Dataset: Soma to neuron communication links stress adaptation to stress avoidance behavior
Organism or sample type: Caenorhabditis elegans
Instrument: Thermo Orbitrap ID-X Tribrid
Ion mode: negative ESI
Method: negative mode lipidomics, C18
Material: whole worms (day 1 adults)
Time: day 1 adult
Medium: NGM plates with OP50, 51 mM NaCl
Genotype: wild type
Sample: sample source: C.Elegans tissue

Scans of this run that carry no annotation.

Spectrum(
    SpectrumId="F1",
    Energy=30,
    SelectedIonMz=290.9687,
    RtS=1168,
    ms2=[(59.0140, 18), (61.9883, 100), (73.0295, 6), (127.0013, 11)]
)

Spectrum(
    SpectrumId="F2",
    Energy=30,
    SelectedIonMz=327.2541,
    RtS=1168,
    ms2=[(59.0139, 54), (97.0662, 25), (126.8315, 18), (142.1851, 21), (327.2561, 100)]
)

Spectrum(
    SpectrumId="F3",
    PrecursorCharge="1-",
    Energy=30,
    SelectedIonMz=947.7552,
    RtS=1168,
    ms2=[(121.0572, 99), (151.1303, 92), (171.0441, 100), (184.2235, 94), (538.1169, 96)]
)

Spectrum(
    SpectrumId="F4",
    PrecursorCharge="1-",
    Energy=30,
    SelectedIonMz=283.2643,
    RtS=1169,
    ms2=[(283.1978, 1), (283.2643, 100), (283.3300, 1), (283.3459, 1)]
)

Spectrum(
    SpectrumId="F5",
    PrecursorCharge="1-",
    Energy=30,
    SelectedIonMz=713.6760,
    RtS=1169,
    ms2=[(100.4279, 10), (106.8889, 12), (132.7074, 10), (652.6488, 29), (653.6552, 100)]
)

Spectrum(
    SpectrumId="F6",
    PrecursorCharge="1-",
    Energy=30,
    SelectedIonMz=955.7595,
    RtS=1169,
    ms2=[(126.0023, 31), (281.2493, 100), (327.0598, 28)]
)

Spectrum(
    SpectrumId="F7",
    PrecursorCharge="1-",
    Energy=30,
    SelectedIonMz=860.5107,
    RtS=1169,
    ms2=[(106.6665, 100), (107.1218, 83), (160.6406, 94), (324.2888, 92)]
)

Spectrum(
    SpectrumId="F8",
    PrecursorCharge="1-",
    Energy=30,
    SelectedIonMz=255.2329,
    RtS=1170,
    ms2=[(173.0454, 1), (255.2327, 100)]
)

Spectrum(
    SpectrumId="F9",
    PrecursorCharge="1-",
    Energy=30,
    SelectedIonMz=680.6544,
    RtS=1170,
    ms2=[(282.2836, 2), (286.2755, 6), (314.3087, 4), (337.3495, 3), (365.3826, 4), (408.3864, 5), (436.4156, 2), (620.6266, 3), (648.6255, 3), (662.6469, 4), (680.6565, 100)]
)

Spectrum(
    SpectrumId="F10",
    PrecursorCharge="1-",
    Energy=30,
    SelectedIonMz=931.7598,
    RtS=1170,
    ms2=[(104.9616, 89), (105.0534, 100), (141.9658, 92), (272.9743, 89), (374.9311, 97), (436.4082, 89), (481.6686, 95)]
)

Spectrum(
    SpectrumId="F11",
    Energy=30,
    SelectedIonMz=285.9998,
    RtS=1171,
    ms2=[(59.0137, 100), (64.9656, 18), (96.0923, 19), (128.0505, 18)]
)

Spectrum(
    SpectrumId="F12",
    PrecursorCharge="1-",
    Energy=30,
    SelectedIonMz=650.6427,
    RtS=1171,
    ms2=[(225.2235, 7), (254.2496, 2), (363.3646, 10), (380.3886, 2), (381.3767, 7), (406.4057, 53), (407.4088, 6), (422.4029, 8), (440.9656, 2), (538.1378, 2), (602.5128, 2), (602.6210, 13), (618.6208, 20), (619.6307, 3), (650.6451, 100)]
)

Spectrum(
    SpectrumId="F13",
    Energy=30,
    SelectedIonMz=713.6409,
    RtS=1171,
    ms2=[(313.3360, 25), (515.9313, 23), (653.6611, 100), (706.9985, 23)]
)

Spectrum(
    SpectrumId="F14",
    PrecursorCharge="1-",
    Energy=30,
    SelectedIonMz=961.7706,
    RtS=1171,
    ms2=[(122.2931, 83), (122.9078, 87), (124.5936, 97), (133.4688, 92), (155.2808, 98), (217.3032, 90), (313.1683, 100), (495.6705, 85)]
)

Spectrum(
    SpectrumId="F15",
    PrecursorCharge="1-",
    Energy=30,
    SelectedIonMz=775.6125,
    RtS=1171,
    ms2=[(112.9860, 13), (118.0030, 13), (303.2311, 18), (305.2524, 17), (330.8788, 12), (715.5958, 100), (716.5922, 36)]
)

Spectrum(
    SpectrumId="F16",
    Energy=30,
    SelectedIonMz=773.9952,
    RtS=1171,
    ms2=[(121.0298, 23), (121.8814, 6), (128.1150, 6), (152.9964, 25), (303.2325, 58), (304.2356, 17), (305.2486, 100), (306.2532, 17), (439.2273, 7)]
)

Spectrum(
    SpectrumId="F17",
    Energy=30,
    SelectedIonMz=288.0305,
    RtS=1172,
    ms2=[(59.0139, 100), (203.9731, 15), (227.9732, 16), (228.9807, 4)]
)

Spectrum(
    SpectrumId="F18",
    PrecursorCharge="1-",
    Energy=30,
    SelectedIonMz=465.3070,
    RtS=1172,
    ms2=[(59.0138, 100), (61.9884, 11), (127.0133, 6), (405.2880, 29)]
)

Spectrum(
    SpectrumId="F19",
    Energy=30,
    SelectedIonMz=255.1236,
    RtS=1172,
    ms2=[(59.0136, 83), (255.1238, 100)]
)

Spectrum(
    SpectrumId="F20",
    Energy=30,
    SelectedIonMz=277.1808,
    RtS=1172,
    ms2=[(54.3249, 19), (56.6857, 20), (59.0141, 38), (81.8184, 18), (117.5567, 19), (145.1279, 17), (277.1829, 100)]
)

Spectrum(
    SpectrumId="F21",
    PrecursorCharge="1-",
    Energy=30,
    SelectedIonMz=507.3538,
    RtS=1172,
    ms2=[(59.0139, 100), (61.9882, 47), (76.9054, 24), (86.1175, 25), (158.9750, 29), (335.0288, 25)]
)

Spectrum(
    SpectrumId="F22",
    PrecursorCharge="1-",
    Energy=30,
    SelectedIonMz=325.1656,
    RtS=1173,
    ms2=[(198.1335, 100)]
)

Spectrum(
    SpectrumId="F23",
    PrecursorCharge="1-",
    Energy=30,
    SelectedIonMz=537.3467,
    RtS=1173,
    ms2=[(59.0137, 100), (63.8176, 27), (98.5208, 25), (168.5817, 22), (294.3950, 25), (345.0465, 26), (477.3269, 55)]
)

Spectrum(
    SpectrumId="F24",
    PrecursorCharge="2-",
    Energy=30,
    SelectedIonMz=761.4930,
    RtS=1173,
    ms2=[(152.9957, 27), (233.3664, 5), (237.8016, 4), (277.2172, 7), (279.2330, 36), (280.2377, 10), (281.2483, 27), (282.2498, 5), (303.2325, 76), (304.2373, 10), (305.2484, 100), (306.2522, 16), (411.3869, 6), (439.2263, 11), (441.2420, 17), (724.6833, 47), (725.6844, 64)]
)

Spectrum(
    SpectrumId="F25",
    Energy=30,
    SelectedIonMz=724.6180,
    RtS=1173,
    ms2=[(269.2486, 22), (281.2487, 25), (298.2747, 11), (330.3011, 6), (365.3787, 37), (393.3735, 10), (410.4003, 24), (411.3844, 100), (412.3876, 4), (421.4229, 8), (436.4158, 9), (452.4098, 5), (454.4265, 68), (466.4267, 53), (663.6488, 11), (664.6526, 34), (688.6624, 7), (706.6722, 12)]
)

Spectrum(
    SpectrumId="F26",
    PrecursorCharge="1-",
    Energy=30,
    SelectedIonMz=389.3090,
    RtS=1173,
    ms2=[(59.0139, 100), (369.2832, 2)]
)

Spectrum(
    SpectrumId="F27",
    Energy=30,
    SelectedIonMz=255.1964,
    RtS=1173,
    ms2=[(173.0453, 10), (255.1989, 100)]
)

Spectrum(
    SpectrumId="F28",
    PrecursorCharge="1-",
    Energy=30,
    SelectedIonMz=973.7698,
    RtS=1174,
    ms2=[(123.6172, 89), (125.9601, 100), (136.3141, 92), (208.9102, 90), (243.6664, 93)]
)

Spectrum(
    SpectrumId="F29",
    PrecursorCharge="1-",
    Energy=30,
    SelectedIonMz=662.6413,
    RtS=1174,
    ms2=[(223.2069, 23), (249.2228, 18), (254.2499, 3), (284.2613, 2), (377.3789, 21), (394.4054, 22), (395.3895, 14), (420.4211, 89), (421.4250, 7), (436.4170, 13), (614.6263, 11), (630.6195, 15), (632.6362, 22), (633.6386, 3), (662.6467, 100)]
)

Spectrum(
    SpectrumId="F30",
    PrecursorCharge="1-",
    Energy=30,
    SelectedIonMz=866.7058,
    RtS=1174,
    ms2=[(141.0170, 100), (173.0436, 6), (237.8630, 6), (272.0980, 6), (482.7362, 6), (502.3761, 6), (510.7391, 7), (724.6784, 20)]
)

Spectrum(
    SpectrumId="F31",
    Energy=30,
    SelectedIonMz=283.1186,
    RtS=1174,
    ms2=[(59.0136, 100)]
)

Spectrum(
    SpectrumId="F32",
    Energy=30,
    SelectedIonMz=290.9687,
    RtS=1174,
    ms2=[(50.9812, 5), (59.0139, 12), (61.9883, 100), (127.0013, 6), (240.2786, 5)]
)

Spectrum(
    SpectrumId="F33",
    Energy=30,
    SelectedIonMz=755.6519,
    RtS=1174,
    ms2=[(86.0651, 4), (267.2349, 4), (281.2495, 11), (282.2514, 7), (331.8961, 5), (381.3748, 5), (382.3785, 6), (424.4163, 12), (425.4219, 11), (436.4166, 10), (437.4209, 10), (453.4584, 8), (534.3604, 4), (643.9543, 5), (659.6430, 9), (694.6658, 11), (695.6740, 100), (696.6717, 8)]
)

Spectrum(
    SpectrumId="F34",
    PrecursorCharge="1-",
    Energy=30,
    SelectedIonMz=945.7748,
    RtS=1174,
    ms2=[(132.1463, 100), (176.0753, 86), (429.4325, 92), (881.3380, 96)]
)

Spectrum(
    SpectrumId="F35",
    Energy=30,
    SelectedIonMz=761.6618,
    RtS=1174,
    ms2=[(88.9508, 4), (152.9954, 25), (167.0261, 3), (240.1906, 4), (259.2442, 3), (277.2181, 4), (279.2330, 38), (280.2377, 4), (281.2494, 27), (303.2325, 68), (304.2372, 13), (305.2488, 100), (305.2939, 4), (306.2526, 12), (441.2404, 6), (530.9047, 3), (724.6856, 8), (725.6851, 24)]
)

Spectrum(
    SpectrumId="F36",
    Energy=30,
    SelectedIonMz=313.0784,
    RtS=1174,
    ms2=[(59.0140, 36), (87.0088, 9), (91.0219, 100), (169.8575, 9)]
)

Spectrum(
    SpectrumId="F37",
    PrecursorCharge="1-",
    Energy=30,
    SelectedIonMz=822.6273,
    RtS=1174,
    ms2=[(88.9189, 35), (100.9337, 100), (158.9764, 65), (632.9397, 35)]
)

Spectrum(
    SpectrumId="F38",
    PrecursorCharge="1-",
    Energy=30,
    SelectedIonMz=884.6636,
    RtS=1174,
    ms2=[(100.9336, 98), (158.9753, 100), (310.1818, 10), (495.9094, 9), (569.7826, 9)]
)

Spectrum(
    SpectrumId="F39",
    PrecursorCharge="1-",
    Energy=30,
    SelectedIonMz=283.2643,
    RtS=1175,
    ms2=[(283.1556, 1), (283.1975, 1), (283.2643, 100), (283.3469, 1)]
)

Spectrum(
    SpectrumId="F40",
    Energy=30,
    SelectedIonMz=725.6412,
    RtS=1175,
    ms2=[(269.2489, 25), (270.2531, 14), (281.2496, 27), (282.2510, 15), (298.2733, 15), (365.3791, 35), (366.3828, 38), (410.4019, 11), (411.3855, 76), (412.3874, 100), (437.4198, 8), (454.4271, 38), (455.4305, 64), (466.4276, 27), (467.4297, 56), (665.6606, 40), (689.6636, 14), (707.6805, 17)]
)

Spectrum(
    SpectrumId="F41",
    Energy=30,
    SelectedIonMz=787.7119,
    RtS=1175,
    ms2=[(170.7518, 11), (369.8578, 12), (727.6954, 100)]
)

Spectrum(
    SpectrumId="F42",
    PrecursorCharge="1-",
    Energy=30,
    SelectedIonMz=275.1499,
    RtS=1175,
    ms2=[(59.0139, 70), (76.0678, 48), (99.0452, 72), (275.1483, 100)]
)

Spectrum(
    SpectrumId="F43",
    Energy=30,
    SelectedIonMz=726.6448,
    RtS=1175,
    ms2=[(270.2538, 32), (281.2481, 30), (282.2539, 22), (365.3786, 27), (366.3841, 34), (367.3877, 22), (411.3942, 45), (412.3869, 100), (413.3917, 59), (454.4244, 23), (455.4311, 60), (456.4344, 55), (466.4264, 21), (467.4308, 64), (468.4378, 35), (555.4459, 18), (666.6619, 61), (708.6812, 34)]
)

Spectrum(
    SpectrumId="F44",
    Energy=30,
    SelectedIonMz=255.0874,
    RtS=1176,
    ms2=[(255.1247, 1), (255.1627, 1), (255.1988, 6), (255.2328, 100), (255.2589, 2)]
)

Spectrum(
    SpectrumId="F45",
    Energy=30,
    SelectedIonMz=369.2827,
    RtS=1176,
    ms2=[(59.0139, 28), (99.0088, 21), (214.0719, 14), (319.1458, 16), (366.7311, 13), (369.2875, 100)]
)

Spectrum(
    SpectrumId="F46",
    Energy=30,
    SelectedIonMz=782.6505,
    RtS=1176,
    ms2=[(94.7062, 17), (220.5537, 15), (297.1312, 17), (324.2535, 100)]
)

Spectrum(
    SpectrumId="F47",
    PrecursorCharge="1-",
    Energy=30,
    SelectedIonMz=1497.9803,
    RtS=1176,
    ms2=[(152.9962, 61), (238.0058, 26), (277.2172, 43), (279.2342, 55), (282.2509, 27), (303.2352, 100), (304.2361, 24), (305.2490, 68), (382.4532, 24), (721.4828, 31), (831.3052, 31)]
)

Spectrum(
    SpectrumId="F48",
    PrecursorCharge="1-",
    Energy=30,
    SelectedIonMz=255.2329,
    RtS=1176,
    ms2=[(173.0458, 1), (255.2327, 100)]
)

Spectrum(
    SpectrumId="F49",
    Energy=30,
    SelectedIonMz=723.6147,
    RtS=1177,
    ms2=[(223.2071, 8), (269.2478, 6), (281.2498, 14), (365.3809, 12), (395.3883, 5), (411.3841, 32), (420.4228, 19), (421.4259, 21), (436.4202, 6), (452.4138, 6), (454.4277, 20), (466.4263, 23), (632.6319, 8), (633.6412, 11), (662.6456, 8), (663.6500, 100), (664.6580, 41), (706.6642, 5)]
)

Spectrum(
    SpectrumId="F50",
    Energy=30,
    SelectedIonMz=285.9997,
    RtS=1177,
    ms2=[(59.0138, 100), (90.9224, 16), (161.1170, 18)]
)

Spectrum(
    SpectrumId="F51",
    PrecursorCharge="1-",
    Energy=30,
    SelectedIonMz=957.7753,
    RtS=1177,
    ms2=[(129.8316, 19), (180.1383, 17), (208.8582, 19), (241.2173, 100), (242.2224, 39), (267.2328, 22), (269.2487, 62), (270.2530, 25), (483.7563, 19), (957.7750, 48)]
)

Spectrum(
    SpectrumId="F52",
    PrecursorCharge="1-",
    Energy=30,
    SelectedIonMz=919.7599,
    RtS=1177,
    ms2=[(176.0672, 83), (176.1856, 100), (302.3646, 84), (403.6814, 92), (543.2798, 85)]
)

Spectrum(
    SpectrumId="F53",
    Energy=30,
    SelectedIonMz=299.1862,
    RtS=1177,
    ms2=[(59.0139, 88), (87.0087, 36), (217.0031, 100)]
)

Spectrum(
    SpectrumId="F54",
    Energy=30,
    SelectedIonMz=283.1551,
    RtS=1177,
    ms2=[(283.1975, 1), (283.2643, 100)]
)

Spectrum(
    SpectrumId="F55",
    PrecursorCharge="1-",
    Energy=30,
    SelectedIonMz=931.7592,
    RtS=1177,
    ms2=[(100.8093, 98), (115.2296, 100), (765.2772, 97)]
)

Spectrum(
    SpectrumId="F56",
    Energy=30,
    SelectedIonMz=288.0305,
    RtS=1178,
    ms2=[(59.0138, 100), (185.9629, 5), (203.9730, 13), (227.9733, 15), (228.9806, 4)]
)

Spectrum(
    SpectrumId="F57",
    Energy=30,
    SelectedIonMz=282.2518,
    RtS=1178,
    ms2=[(51.2929, 6), (59.2325, 5), (93.0918, 5), (146.6109, 5), (201.0269, 7), (218.6591, 6), (282.2522, 100)]
)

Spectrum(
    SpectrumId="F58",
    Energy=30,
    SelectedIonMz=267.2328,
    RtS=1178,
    ms2=[(182.6650, 6), (267.2330, 100)]
)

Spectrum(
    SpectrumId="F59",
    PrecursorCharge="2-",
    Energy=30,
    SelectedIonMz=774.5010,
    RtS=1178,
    ms2=[(152.9955, 15), (303.2332, 34), (303.2753, 3), (304.2385, 7), (305.2035, 3), (305.2487, 100), (305.2950, 3), (306.2517, 16), (439.2234, 4), (441.2424, 10), (442.2447, 2), (715.5927, 5)]
)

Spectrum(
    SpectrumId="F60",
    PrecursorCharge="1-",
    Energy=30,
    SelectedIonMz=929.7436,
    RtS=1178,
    ms2=[(108.1563, 39), (129.6616, 43), (292.8893, 46), (503.2141, 100), (541.5977, 39)]
)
